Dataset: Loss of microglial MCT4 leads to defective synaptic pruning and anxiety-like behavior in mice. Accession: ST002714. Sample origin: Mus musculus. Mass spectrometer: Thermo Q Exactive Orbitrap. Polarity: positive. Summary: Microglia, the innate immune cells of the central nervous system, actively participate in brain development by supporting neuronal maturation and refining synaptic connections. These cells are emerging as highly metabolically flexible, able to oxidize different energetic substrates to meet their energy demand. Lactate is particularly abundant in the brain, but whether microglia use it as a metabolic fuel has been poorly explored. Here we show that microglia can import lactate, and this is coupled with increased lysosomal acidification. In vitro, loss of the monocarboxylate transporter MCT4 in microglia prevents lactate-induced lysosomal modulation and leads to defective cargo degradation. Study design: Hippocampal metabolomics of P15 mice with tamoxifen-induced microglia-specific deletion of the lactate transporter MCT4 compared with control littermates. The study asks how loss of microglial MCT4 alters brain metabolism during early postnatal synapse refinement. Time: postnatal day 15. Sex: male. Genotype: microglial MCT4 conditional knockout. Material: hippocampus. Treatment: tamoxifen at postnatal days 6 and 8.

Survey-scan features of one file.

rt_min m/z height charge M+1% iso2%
1.34 143.997 2.0e6 - - -
1.34 90.526 1.1e7 - - -
1.34 141.959 6.7e6 - - -
1.34 120.024 1.1e6 - - -
1.35 89.507 2.8e6 - - -
1.35 99.531 2.7e6 - - -
1.35 88.023 8.6e5 - - -
1.36 79.018 2.5e6 - - -
1.37 89.507 3.4e6 - - -
1.38 90.526 1.1e7 - - -
1.38 83.061 8.7e6 - - -
1.38 159.969 4.1e6 - - -
1.38 158.962 1.6e6 1 4 -
1.39 98.512 1.8e7 - - -
1.40 70.013 1.3e6 - - -
1.42 90.526 1.1e7 - - -
1.42 83.061 7.4e6 - - -
1.42 81.521 2.7e6 - - -
1.43 102.034 1.3e7 - - -
1.43 89.507 3.8e6 - - -
1.45 79.018 2.2e6 - - -
1.45 89.507 3.4e6 - - -
1.46 98.512 1.8e7 - - -
1.46 102.034 1.3e7 - - -
1.47 81.521 2.7e6 - - -
1.47 113.964 1.8e7 1 2 -
1.47 159.969 3.9e6 - - -
1.47 70.013 1.2e6 - - -
1.47 111.968 9.9e5 - - -
1.49 83.060 1.1e7 - - -
1.49 111.039 2.0e6 - - -
1.49 81.521 2.7e6 - - -
1.51 99.014 1.2e6 - - -
1.52 98.512 1.9e7 1 0 -
1.53 102.034 1.3e7 - - -
1.54 83.061 9.0e6 - - -
1.54 90.526 9.7e6 - - -
1.54 141.959 6.4e6 - - -
1.54 159.969 3.6e6 - - -
1.54 81.521 2.5e6 - - -
1.54 109.023 1.5e6 - - -
1.56 109.023 1.4e6 - - -
1.59 83.060 1.2e7 - - -
1.59 81.521 2.4e6 - - -
1.61 131.974 6.7e6 - - -
1.61 128.951 8.0e5 - - -
1.63 90.526 7.8e6 - - -
1.63 159.969 3.4e6 - - -
1.66 83.061 9.0e6 - - -
1.66 220.118 1.2e6 1 9 -
1.67 113.964 1.7e7 - - -
1.67 194.118 3.8e6 1 10 -
1.68 182.985 1.5e7 - - -
1.68 89.507 4.9e6 - - -
1.68 159.969 2.7e6 - - -
1.68 98.512 1.9e7 - - -
1.68 83.060 1.7e7 - - -
1.69 81.521 2.3e6 - - -
1.70 232.155 7.0e5 1 13 -
1.71 153.139 2.9e6 1 9 -
1.71 239.149 7.1e5 - - -
1.71 188.071 1.2e7 1 10 -
1.71 205.098 1.1e7 1 12 -
1.71 146.060 6.6e5 - - -
1.72 170.097 1.2e6 - - -
1.72 300.202 6.7e5 - - -
1.72 83.061 2.3e7 - - -
1.73 102.034 1.7e7 - - -
1.73 344.228 1.0e6 - - -
1.73 150.128 7.4e5 1 11 -
1.73 83.060 4.4e7 - - -
1.73 89.507 7.3e6 - - -
1.73 139.988 9.2e5 - - -
1.73 157.989 6.3e5 - - -
1.74 246.170 8.9e5 - - -
1.75 109.023 4.2e6 1 2 6
1.75 111.039 2.2e6 - - -
1.75 83.060 7.4e7 - - -
1.75 154.990 5.1e7 1 4 2
1.75 182.985 1.5e7 1 4 -
1.75 98.512 1.0e7 - - -
1.75 139.018 5.9e6 1 4 1
1.75 110.522 5.5e6 - - -
1.75 130.159 4.8e6 1 7 -
1.75 111.519 2.1e6 - - -
1.75 97.992 2.0e6 1 2 -
1.75 144.982 1.8e6 - - -
1.75 137.988 1.1e6 1 4 -
1.75 180.990 9.7e5 - - -
1.75 69.045 9.3e5 - - -
1.75 155.991 8.9e5 1 11 -
1.75 146.981 7.3e5 - - -
1.76 89.507 7.5e6 - - -
1.76 152.995 3.2e6 - - -
1.76 138.996 1.6e6 1 5 -
1.76 224.012 9.9e5 1 9 -
1.76 102.034 1.9e7 - - -
1.76 110.519 7.8e5 - - -
1.77 110.020 7.4e7 1 0 2
1.77 122.547 4.3e6 - - -
1.77 111.020 3.0e6 - - -
1.77 109.522 1.1e6 - - -
1.78 83.060 7.9e7 1 5 -
1.78 196.017 5.1e6 1 5 -
1.78 201.160 2.4e6 1 10 -
1.79 111.039 1.5e6 - - -
1.79 83.060 8.3e7 1 5 -
1.80 114.074 1.7e6 1 5 -
1.81 76.039 2.1e6 - - -
1.81 130.534 1.2e6 - - -
1.81 321.131 6.3e5 1 18 -
1.81 83.060 1.2e8 1 5 -
1.82 76.039 2.0e6 - - -
1.83 131.534 7.6e5 - - -
1.83 83.060 1.1e8 - - -
1.84 154.990 2.4e7 - - -
1.84 114.074 2.1e6 - - -
1.86 83.060 1.2e8 1 5 -
1.86 114.074 2.0e6 1 5 -
1.87 84.058 1.0e6 - - -
1.87 407.756 9.3e5 2 49 -
1.87 105.042 9.0e5 - - -
1.87 782.569 6.9e5 1 45 -
1.87 83.060 1.3e8 1 5 -
1.88 98.512 9.9e5 - - -
1.90 183.078 4.7e6 1 6 -
1.90 84.064 4.6e6 - - -
1.90 140.011 1.2e6 - - -
1.90 98.984 1.2e6 - - -
1.90 155.047 6.8e5 - - -
1.91 83.060 9.3e7 1 4 -
1.92 226.180 1.9e6 1 12 -
1.92 244.191 1.6e6 1 13 -
1.94 83.060 7.8e7 - - -
1.94 760.586 5.0e6 1 48 12
1.94 732.554 2.0e6 1 45 29
1.94 810.602 8.9e5 1 53 -
1.94 758.570 7.3e5 1 47 -
1.94 706.539 6.8e5 1 41 11
2.00 83.060 1.5e7 1 5 -
2.10 83.060 2.8e6 - - -
2.31 338.342 1.3e6 1 24 3
2.42 83.060 2.4e6 - - -
2.43 144.982 7.1e5 - - -
2.52 83.060 2.2e6 1 0 -
2.55 83.060 2.5e6 1 0 -
2.61 760.586 1.3e6 1 47 12
2.68 83.060 2.7e6 1 0 -
2.77 83.060 2.6e6 - - -
2.82 282.279 5.3e6 1 20 2
2.85 83.060 2.6e6 1 0 -
2.85 144.982 1.0e6 1 4 45
3.10 83.060 2.2e6 1 0 -
3.10 101.071 6.7e5 - - -
3.11 144.982 8.8e5 - - -
3.29 144.982 1.0e6 - - -
3.35 105.042 6.9e5 - - -
3.40 105.042 1.0e6 1 4 -
3.41 83.060 1.6e6 1 4 -
3.43 144.982 2.0e6 - - -
3.43 146.981 8.8e5 - - -
3.45 83.060 1.2e6 1 5 -
3.51 83.060 1.3e6 - - -
3.51 146.981 8.9e5 - - -
3.54 144.982 2.0e6 - - -
3.63 83.060 1.5e6 - - -
3.63 146.981 1.1e6 1 4 -
3.67 83.060 1.5e6 - - -
3.74 83.060 1.7e6 - - -
3.77 105.042 1.2e7 1 4 -
3.77 226.951 9.8e6 - - -
3.77 69.045 7.9e6 - - -
3.77 90.977 7.0e6 - - -
3.77 362.926 2.4e6 - - -
3.77 430.914 2.3e6 - - -
3.77 294.939 1.7e6 - - -
3.77 171.993 1.6e6 - - -
3.77 98.512 1.6e6 - - -
3.77 760.586 1.6e6 1 47 12
3.77 372.882 1.4e6 - - -
3.77 113.071 1.4e6 - - -
3.77 782.568 8.0e5 1 40 18
3.77 732.554 6.4e5 1 51 29
3.78 153.139 1.5e7 1 8 -
3.78 111.519 5.9e6 - - -
3.78 150.128 4.0e6 1 11 -
3.78 247.167 3.4e6 1 11 -
3.78 122.097 2.9e6 - - -
3.78 304.894 2.8e6 - - -
3.78 124.087 2.1e6 - - -
3.78 355.876 1.8e6 - - -
3.78 101.071 1.6e6 - - -
3.78 74.097 1.4e6 - - -
3.78 209.946 1.3e6 - - -
3.78 68.993 1.2e6 - - -
3.78 136.112 1.1e6 - - -
3.78 236.907 9.7e5 - - -
3.78 88.509 9.6e5 - - -
3.78 90.506 8.1e5 - - -
3.78 74.060 7.0e5 - - -
3.78 382.837 7.0e5 - - -
3.78 104.107 6.9e5 - - -
3.78 109.522 2.1e7 - - -
3.78 153.994 5.0e6 - - -
3.78 181.988 4.7e6 - - -
3.78 327.918 3.0e6 - - -
3.78 97.991 2.0e6 - - -
3.78 204.020 9.7e5 - - -
3.78 195.020 8.9e5 - - -
3.78 98.014 8.2e5 - - -
3.78 130.035 7.2e5 - - -
3.78 223.015 6.5e5 - - -
3.78 286.892 6.5e5 - - -
3.78 112.967 6.5e5 - - -
3.79 90.526 2.4e6 - - -
3.79 129.536 1.3e6 - - -
3.79 89.507 5.6e7 - - -
3.79 144.982 4.0e7 1 4 43
3.79 205.017 3.9e7 1 6 10
3.79 111.519 2.6e7 1 4 1
3.79 131.534 2.3e7 - - -
3.79 130.534 2.3e7 - - -
3.79 81.521 1.4e7 - - -
3.79 163.991 1.1e7 1 4 3
3.79 132.531 9.7e6 - - -
3.79 185.984 4.7e6 - - -
3.79 326.920 3.9e6 - - -
3.79 331.913 3.2e6 - - -
3.79 90.507 2.7e6 - - -
3.79 203.022 2.5e6 1 7 -
3.79 186.981 2.4e6 - - -
3.79 113.017 2.2e6 - - -
3.79 131.035 2.0e6 - - -
3.79 208.016 1.9e6 1 9 -
3.79 91.006 1.8e6 - - -
3.79 209.013 1.5e6 - - -
3.79 133.530 1.4e6 - - -
3.79 458.873 1.2e6 - - -
3.79 96.961 1.1e6 - - -
3.79 228.007 1.1e6 - - -
3.79 90.007 1.0e6 - - -
3.79 103.955 1.0e6 - - -
3.79 222.016 9.3e5 - - -
3.79 133.033 8.9e5 - - -
3.79 123.040 8.2e5 - - -
3.79 290.887 7.6e5 - - -
3.79 190.958 7.4e5 - - -
3.79 417.847 7.2e5 - - -
3.79 310.948 6.8e5 - - -
3.79 98.961 6.6e5 - - -
3.79 188.958 6.5e5 - - -
3.79 151.036 6.3e5 - - -
3.80 110.020 6.2e8 1 0 3
3.80 154.990 2.2e8 1 2 -
3.80 102.034 1.4e8 - - -
3.80 182.985 1.4e8 1 4 4
3.80 110.521 6.5e7 1 4 2
3.80 122.547 6.0e7 - - -
3.80 138.996 4.9e7 1 4 1
3.80 109.023 3.9e7 1 2 109
3.80 167.013 3.7e7 - - -
3.80 196.017 3.5e7 1 6 -
3.80 328.915 3.2e7 1 10 6
3.80 98.512 2.5e7 - - -
3.80 113.964 2.2e7 - - -
3.80 139.988 2.1e7 1 3 33
3.80 224.012 1.7e7 1 5 13
3.80 152.995 1.5e7 1 4 -
3.80 137.988 1.3e7 1 4 7
3.80 102.536 1.2e7 - - -
3.80 141.959 9.8e6 1 3 3
3.80 180.022 9.8e6 1 5 5
3.80 312.943 9.2e6 1 8 -
3.80 181.015 8.2e6 1 6 35
3.80 180.990 7.9e6 1 5 12
3.80 287.889 7.5e6 1 8 5
3.80 123.049 6.4e6 - - -
3.80 169.977 5.6e6 1 4 -
3.80 140.986 5.1e6 1 3 6
3.80 90.526 5.0e6 - - -
3.80 128.951 4.9e6 1 4 -
3.80 174.999 4.8e6 - - -
3.80 97.969 4.7e6 1 3 -
3.80 94.045 4.0e6 - - -
3.80 68.993 3.9e6 - - -
3.80 407.756 3.6e6 1 12 -
3.80 271.916 3.3e6 1 9 -
3.80 88.509 3.3e6 - - -
3.80 90.008 3.2e6 - - -
3.80 104.030 2.9e6 - - -
3.80 157.989 2.8e6 - - -
3.80 132.035 2.3e6 - - -
3.80 137.000 2.2e6 - - -
3.80 199.015 2.0e6 1 8 -
3.80 194.022 2.0e6 - - -
3.80 111.984 1.8e6 - - -
3.80 179.014 1.7e6 - - -
3.80 124.544 1.5e6 - - -
3.80 157.006 1.5e6 - - -
3.80 155.987 1.3e6 - - -
3.80 393.740 1.2e6 2 51 -
3.80 91.505 1.1e6 - - -
3.80 285.893 1.0e6 - - -
3.80 103.032 9.8e5 - - -
3.80 100.011 9.6e5 - - -
3.80 143.981 9.4e5 - - -
3.80 480.721 9.3e5 2 54 -
3.80 122.964 8.9e5 - - -
3.80 123.046 8.6e5 - - -
3.80 82.022 8.4e5 - - -
3.80 432.764 8.2e5 2 57 -
3.80 135.992 7.3e5 - - -
3.80 246.861 7.3e5 - - -
3.80 332.910 7.1e5 1 18 -
3.80 129.959 6.7e5 - - -
3.80 183.986 1.1e6 - - -
3.81 97.991 9.1e6 - - -
3.81 200.996 1.6e6 - - -
3.81 408.258 1.6e6 - - -
3.81 154.486 1.2e6 - - -
3.81 399.770 1.1e6 2 46 -
3.82 83.060 1.4e8 1 5 -
3.82 89.507 6.0e7 - - -
3.82 102.533 1.8e6 - - -
3.83 110.521 5.8e7 - - -
3.83 81.521 1.5e7 - - -
3.83 97.969 3.5e6 - - -
3.83 115.016 9.3e5 - - -
3.83 143.011 8.3e5 - - -
3.83 77.999 8.2e5 - - -
3.83 139.018 3.7e7 1 4 -
3.83 111.039 1.2e7 - - -
3.83 172.957 8.5e6 1 3 30
3.83 155.994 8.3e6 - - -
3.83 213.983 8.3e6 1 5 30
3.83 208.039 5.9e6 - - -
3.83 156.991 5.8e6 1 4 35
3.83 180.045 4.7e6 1 7 -
3.83 167.999 2.6e6 - - -
3.83 318.887 2.4e6 1 9 33
3.83 223.988 2.3e6 - - -
3.83 130.522 1.7e6 - - -
3.83 168.016 1.6e6 1 9 -
3.83 195.994 1.4e6 - - -
3.83 154.996 1.2e6 - - -
3.83 178.991 1.1e6 - - -
3.83 119.025 1.1e6 - - -
3.83 84.057 1.0e6 - - -
3.83 198.017 1.0e6 - - -
3.83 149.988 1.0e6 - - -
3.83 190.979 8.5e5 - - -
3.83 102.030 8.1e5 - - -
3.83 110.026 7.9e5 - - -
3.83 171.006 6.9e5 - - -
3.83 302.914 6.8e5 - - -
3.83 108.023 6.6e5 - - -
3.84 82.022 8.0e5 - - -
3.84 116.524 6.9e5 - - -
3.86 83.060 1.5e8 - - -
3.86 81.521 9.9e6 - - -
3.86 84.057 1.2e6 - - -
3.87 110.017 1.8e6 - - -
3.88 130.534 5.1e6 - - -
3.88 98.512 1.4e7 - - -
3.89 199.030 2.2e6 - - -
3.89 84.057 8.5e5 - - -
3.90 143.040 3.7e6 - - -
3.90 171.035 1.8e6 - - -
3.90 90.008 1.2e6 - - -
3.94 154.990 8.9e7 - - -
3.94 102.034 6.6e7 - - -
3.94 89.507 1.9e7 - - -
3.94 143.040 3.8e6 - - -
3.94 68.993 1.1e6 - - -
3.94 90.507 8.1e5 - - -
3.96 76.039 2.3e6 - - -
3.96 110.016 8.2e5 - - -
3.97 90.526 4.7e6 - - -
3.97 90.507 7.8e5 - - -
3.98 143.040 4.3e6 1 5 -
3.98 83.060 8.4e7 - - -
3.98 88.509 9.1e5 - - -
4.02 83.060 9.5e7 - - -
4.02 154.990 7.6e7 - - -
4.02 81.521 6.2e6 - - -
4.02 185.115 9.6e5 - - -
4.06 83.060 7.4e7 - - -
4.06 102.034 5.6e7 - - -
4.06 110.522 9.6e6 - - -
4.06 81.521 6.2e6 - - -
4.06 143.040 4.5e6 - - -
4.06 76.039 2.8e6 - - -
4.08 83.060 7.4e7 - - -
4.09 111.020 7.4e6 - - -
4.09 123.055 1.4e6 - - -
4.13 199.988 6.5e6 1 4 2
4.13 110.522 5.7e6 - - -
4.13 81.521 5.0e6 - - -
4.13 109.023 4.7e6 - - -
4.13 227.983 1.2e6 1 7 -
